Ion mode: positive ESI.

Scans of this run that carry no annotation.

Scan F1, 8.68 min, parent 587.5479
(587.5540 100.00)
(585.7204 13.01)
(80.9482 10.61)
(418.2183 10.27)
(418.7715 9.93)
(290.9545 9.25)
(425.3716 7.53)
(110.0702 7.19)
(272.9740 7.19)
(389.0142 7.19)
(292.8411 6.85)
(548.5056 6.85)
(584.4718 6.85)
(342.7744 6.51)

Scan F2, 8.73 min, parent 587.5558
(587.5474 100.00)
(585.4542 13.82)
(213.0698 7.50)
(220.2045 7.50)
(181.0745 7.26)
(307.0581 7.03)
(150.9732 5.86)
(585.3620 5.86)
(364.9851 5.62)
(253.1415 5.39)
(226.9510 5.15)
(260.0602 4.92)
(478.7469 4.92)
(545.9727 4.92)

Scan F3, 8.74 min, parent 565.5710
(565.5673 100.00)
(282.2786 53.96)
(310.3119 37.62)
(309.3244 13.88)
(281.2960 12.49)
(311.3158 11.10)
(327.3335 11.02)
(299.3129 6.70)
(328.3435 5.88)
(283.2892 4.24)
(177.1204 3.35)
(469.3977 2.86)
(360.1038 2.53)
(312.3161 2.04)

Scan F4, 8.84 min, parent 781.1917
(781.1861 100.00)
(301.0906 4.16)
(578.6558 4.16)
(616.0090 4.16)
(359.0345 3.74)
(235.0897 3.60)
(300.0674 3.60)
(283.0397 3.32)
(286.0029 3.32)
(251.1235 3.19)
(298.0756 3.19)
(321.0257 3.19)
(338.1231 3.19)
(167.0482 3.05)

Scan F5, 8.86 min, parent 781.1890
(781.1906 100.00)
(107.9693 8.23)
(285.0058 7.36)
(400.7282 7.36)
(253.1794 6.49)
(609.1835 6.49)
(447.1410 6.06)
(287.0094 5.84)
(282.8224 5.63)
(302.8286 5.41)
(371.3368 5.41)
(349.1904 5.19)
(431.0870 5.19)
(223.0625 4.98)

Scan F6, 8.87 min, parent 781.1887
(781.1798 100.00)
(355.0834 16.50)
(500.7189 10.56)
(223.0605 8.58)
(299.0624 8.58)
(358.0706 7.92)
(359.0232 7.92)
(263.8309 7.26)
(442.9462 7.26)
(600.1094 7.26)
(208.9165 6.93)
(483.7304 6.93)
(745.5073 6.93)
(217.0946 6.60)

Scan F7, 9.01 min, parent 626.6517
(623.0309 100.00)
(624.0344 61.23)
(190.9019 34.50)
(541.0074 27.81)
(245.9356 10.42)
(229.9220 10.16)
(478.9972 9.63)
(414.9770 9.09)
(396.9664 8.83)
(125.9912 8.29)
(332.9569 8.02)
(186.9666 7.75)
(290.8237 7.75)
(415.9813 7.75)

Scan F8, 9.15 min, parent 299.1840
(299.1821 100.00)
(184.8839 12.71)
(160.9085 12.04)
(138.9069 8.36)
(197.1181 7.69)
(163.0731 7.36)
(253.0238 7.36)
(240.9648 6.69)

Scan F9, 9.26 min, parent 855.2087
(855.2021 100.00)
(447.1097 10.33)
(446.1263 9.55)
(359.0289 7.99)
(445.1237 7.80)
(286.9861 6.43)
(223.0614 6.04)
(248.0460 6.04)
(357.9709 5.46)
(297.1155 5.26)
(357.0657 5.07)
(596.7716 5.07)
(223.0934 4.87)
(299.0651 4.87)

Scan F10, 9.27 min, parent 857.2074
(855.2062 100.00)
(857.2017 79.64)
(190.8992 8.87)
(523.7845 8.06)
(449.0828 7.26)
(430.0796 7.06)
(853.6906 6.25)
(357.8397 5.65)
(521.1841 5.65)
(351.9701 5.24)
(374.0862 5.24)
(290.8358 5.04)
(162.9137 4.64)
(138.0566 4.43)

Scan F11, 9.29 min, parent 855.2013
(855.2070 100.00)
(372.0970 14.59)
(356.0663 10.88)
(852.2480 10.08)
(351.2413 8.49)
(291.2366 8.22)
(689.1298 7.96)
(359.0422 7.69)
(446.1319 7.43)
(525.1153 7.16)
(612.4907 7.16)
(202.8935 6.37)
(285.0091 6.37)
(311.0924 6.37)

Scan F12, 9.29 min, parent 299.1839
(299.1808 100.00)
(253.1789 11.30)
(148.0525 7.17)
(280.0551 6.61)
(221.1208 5.79)
(255.1702 5.79)
(189.1252 5.51)
(273.1161 5.51)
(124.0885 5.23)
(162.9544 4.96)

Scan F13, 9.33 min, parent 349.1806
(349.1817 100.00)
(129.9840 4.36)
(185.0167 4.17)
(217.8862 3.97)
(347.1687 3.77)
(331.1038 3.57)

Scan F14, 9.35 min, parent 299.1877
(299.1848 100.00)
(157.0951 12.76)
(162.9064 11.41)
(90.9715 8.72)
(129.9878 8.39)
(147.0934 7.72)
(184.8913 6.71)
(252.8808 6.71)
(254.1872 6.71)
(279.9091 6.71)

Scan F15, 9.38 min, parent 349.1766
(347.1796 100.00)
(184.8855 55.17)
(306.0139 46.54)
(166.0103 37.91)
(346.3105 31.03)

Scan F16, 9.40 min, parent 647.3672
(647.3632 100.00)
(309.1089 13.01)
(308.9904 12.67)
(590.9279 9.59)
(209.0814 9.25)
(315.1074 8.91)
(443.2708 8.22)
(223.1731 7.88)
(185.8899 7.53)
(461.2125 7.53)
(483.3908 7.53)
(563.2593 7.53)
(634.7208 7.53)
(639.7737 7.53)

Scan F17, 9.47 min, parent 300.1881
(253.1786 100.00)
(152.0587 75.02)
(264.1777 75.02)
(283.1743 70.48)
(298.1417 61.38)
(177.1154 54.57)
(242.1348 52.27)
(82.9472 47.73)
(207.8779 45.47)
(185.8869 40.93)
(282.2765 38.64)

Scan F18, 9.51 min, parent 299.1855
(299.1824 100.00)
(184.8937 12.62)
(241.1057 12.38)
(133.0842 6.07)
(239.0267 5.58)
(118.0758 4.37)
(151.0778 4.37)
(208.8931 4.37)
(283.1596 4.37)
(254.1838 4.13)
(253.1800 3.88)

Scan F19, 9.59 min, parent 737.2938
(569.3835 100.00)
(570.3851 35.86)
(459.2607 12.99)
(568.5026 10.17)
(404.1346 9.61)
(170.0298 8.47)
(197.0682 7.34)
(693.4011 7.34)
(285.1681 7.06)
(448.2966 7.06)
(307.1607 6.78)
(425.0567 6.78)
(433.1180 6.78)
(735.4391 6.78)

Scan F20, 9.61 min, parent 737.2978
(569.3815 100.00)
(570.3859 35.57)
(571.3979 11.91)
(396.9790 4.30)
(603.0137 4.02)
(635.0148 4.02)
(569.4412 3.87)
(572.3998 3.87)
(669.8706 3.73)
(532.6354 3.59)
(255.1217 3.44)
(612.1235 3.44)
(687.8474 3.44)
(107.9621 3.30)

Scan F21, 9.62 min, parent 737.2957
(569.3812 100.00)
(570.3804 31.40)
(398.8859 12.06)
(571.4056 10.80)
(458.2577 9.80)
(307.1416 8.04)
(568.9856 7.79)
(611.3948 7.54)
(563.3027 7.04)
(129.9879 6.78)
(144.0567 6.53)
(457.2782 6.28)
(402.8743 6.03)
(132.9920 5.78)

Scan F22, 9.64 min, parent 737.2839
(569.3780 100.00)
(457.2527 20.61)
(571.3926 15.76)
(569.4918 9.70)
(570.3951 9.70)
(586.4393 8.48)
(282.2807 8.18)
(304.0110 7.88)
(283.1182 7.57)
(155.0300 7.28)
(311.1829 7.28)
(355.8651 7.28)
(358.8045 7.28)
(647.0226 7.28)

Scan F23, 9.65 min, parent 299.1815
(299.1811 100.00)
(270.1154 9.02)
(269.8548 6.77)
(256.2518 6.52)
(243.0829 6.27)
(258.0441 5.51)
(284.1557 5.26)
(252.8789 4.76)

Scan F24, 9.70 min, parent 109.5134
(107.0100 100.00)
(97.0089 75.75)
(88.9973 69.71)

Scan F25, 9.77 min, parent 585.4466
(585.4491 100.00)
(80.9469 10.98)
(248.8575 10.80)
(82.9458 9.09)
(181.0984 6.69)
(326.1912 5.15)
(190.9004 4.80)
(305.7344 4.80)
(297.1655 4.29)
(418.1485 4.29)
(415.9282 4.12)
(540.9433 4.12)
(278.9250 3.95)
(426.8748 3.95)

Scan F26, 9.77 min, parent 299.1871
(299.1838 100.00)
(90.9760 9.24)
(253.1713 9.24)
(189.0532 8.70)
(212.0314 6.52)
(297.1923 6.52)
(195.1267 6.25)
(231.8689 6.25)
(297.1718 4.89)

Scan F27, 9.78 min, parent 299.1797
(253.1824 100.00)
(283.1721 86.65)
(97.0669 79.98)
(89.0610 77.76)
(231.0425 68.86)
(87.0558 62.23)
(194.1194 55.56)
(89.0229 48.89)
(127.1073 44.44)
(190.9989 39.99)
(254.0262 39.99)
(255.1544 39.99)
(133.0862 35.54)
(164.9186 35.54)

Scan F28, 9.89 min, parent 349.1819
(349.1834 100.00)
(263.0891 3.75)
(147.0589 3.60)
(99.0733 3.45)
(135.1126 3.30)
(255.1215 3.15)
(347.1822 3.00)
(237.1478 2.55)

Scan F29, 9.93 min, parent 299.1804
(299.1826 100.00)
(176.9466 7.33)
(184.8834 6.38)
(242.8871 6.15)
(163.0025 5.91)
(80.9488 5.67)
(216.1738 5.44)
(217.1104 5.20)
(297.1663 4.73)
(231.0608 3.78)

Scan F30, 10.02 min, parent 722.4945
(685.4387 100.00)
(686.4489 25.76)
(663.4550 21.94)
(495.2600 10.08)
(552.3345 8.93)
(607.3867 7.78)
(551.3318 6.25)
(663.5419 5.23)
(439.1760 4.72)
(684.7960 4.59)
(685.5191 4.59)
(496.2758 4.46)
(166.1292 4.34)
(440.2076 4.34)

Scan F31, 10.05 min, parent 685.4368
(685.4365 100.00)

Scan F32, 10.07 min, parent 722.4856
(685.4373 100.00)
(686.4402 22.69)
(663.4545 21.50)
(664.4572 11.72)
(551.3301 7.31)
(495.2656 6.21)
(607.4001 5.26)
(439.2034 5.05)
(496.2638 4.52)
(608.4039 3.63)
(552.3370 3.11)
(328.0838 2.33)

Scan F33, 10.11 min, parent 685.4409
(685.4372 100.00)
(683.0961 0.66)
(415.1511 0.53)

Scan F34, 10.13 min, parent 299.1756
(184.8893 100.00)
(253.1824 63.16)
(297.1655 59.69)
(89.0480 54.40)
(297.2448 49.13)
(248.0821 42.11)
(258.8860 38.61)
(211.1114 36.84)
(156.1030 31.58)
(267.9209 31.58)

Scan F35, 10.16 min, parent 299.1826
(299.1852 100.00)
(132.9896 11.55)
(297.2403 10.99)
(90.9733 7.04)
(141.9928 6.48)
(178.0990 6.48)
(251.9078 6.20)
(100.1252 5.91)
(115.9562 5.91)
(186.8905 5.35)
(271.1855 5.35)
(184.8872 5.07)
(253.0367 4.79)
(218.0179 4.51)

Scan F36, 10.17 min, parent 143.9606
(121.9664 100.00)
(131.9614 12.78)
(132.9634 7.44)
(126.9725 5.15)
(141.9863 4.20)
(114.9513 4.01)
(117.9978 3.82)
(92.9473 3.44)

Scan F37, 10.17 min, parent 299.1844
(299.1840 100.00)
(137.0597 14.51)
(90.9758 12.62)
(185.0802 10.10)
(297.2323 9.78)
(293.9877 8.83)
(255.1556 8.51)
(214.9053 7.89)
(284.1904 7.57)
(233.0107 7.26)
(177.9794 6.94)
(161.0917 6.31)
(167.9932 5.99)
(272.1422 5.68)

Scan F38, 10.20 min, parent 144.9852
(121.9659 100.00)
(144.9816 19.27)
(122.9656 10.68)
(131.9619 9.16)
(132.9675 2.64)
(91.9409 2.36)
(123.9692 2.36)

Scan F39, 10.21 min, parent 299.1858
(299.1816 100.00)
(90.9774 23.78)
(135.9726 7.72)
(297.0673 6.51)
(132.9953 5.89)
(162.1126 5.89)
(253.1760 5.49)
(257.1555 5.08)
(161.0132 4.88)
(242.8357 4.88)
(162.9956 4.47)
(223.1728 4.47)
(194.1185 4.27)
(230.0193 3.86)

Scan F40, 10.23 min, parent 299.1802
(299.1834 100.00)
(253.1788 12.24)
(129.9846 7.17)
(184.8919 6.96)
(271.9608 6.54)
(258.9611 5.48)
(132.9865 5.27)
(254.1817 4.85)
(90.9867 4.43)
(233.0963 4.43)
(255.1480 4.22)
(233.9945 4.01)
(191.0811 3.80)
(231.0697 3.80)

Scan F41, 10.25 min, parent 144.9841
(121.9661 100.00)
(144.9809 18.99)
(131.9620 15.70)
(122.9725 6.34)
(132.9626 5.54)
(115.9634 4.22)
(141.9747 4.22)
(120.0780 3.43)
(133.9619 3.43)
(112.9543 3.30)
(113.9633 2.90)

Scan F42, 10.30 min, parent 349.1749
(347.1697 100.00)
(127.0219 43.60)
(210.0531 37.19)
(317.0734 35.89)
(90.0629 34.62)
(173.0829 34.62)
(224.9677 29.49)
(236.9265 26.91)
(265.8776 21.80)
(134.9920 20.51)
(299.0042 20.51)

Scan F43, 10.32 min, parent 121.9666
(121.9648 100.00)
(122.0780 10.32)

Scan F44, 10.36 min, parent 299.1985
(297.2430 100.00)
(129.9886 50.73)
(200.1240 49.24)
(204.0506 43.28)
(254.1800 38.81)
(176.9948 37.32)
(255.9636 35.83)
(297.1263 35.83)
(162.9985 32.85)
(283.2863 32.85)
(158.9946 28.35)
(232.9783 28.35)
(243.0608 26.87)
(82.9446 23.88)

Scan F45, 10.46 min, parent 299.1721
(253.1867 100.00)
(297.1652 89.74)
(144.9812 82.04)
(90.9703 66.65)
(173.9800 64.09)
(208.9084 64.09)
(283.1726 51.31)
(249.9138 48.74)
(192.1410 46.15)
(122.0709 43.59)
(135.0000 43.59)
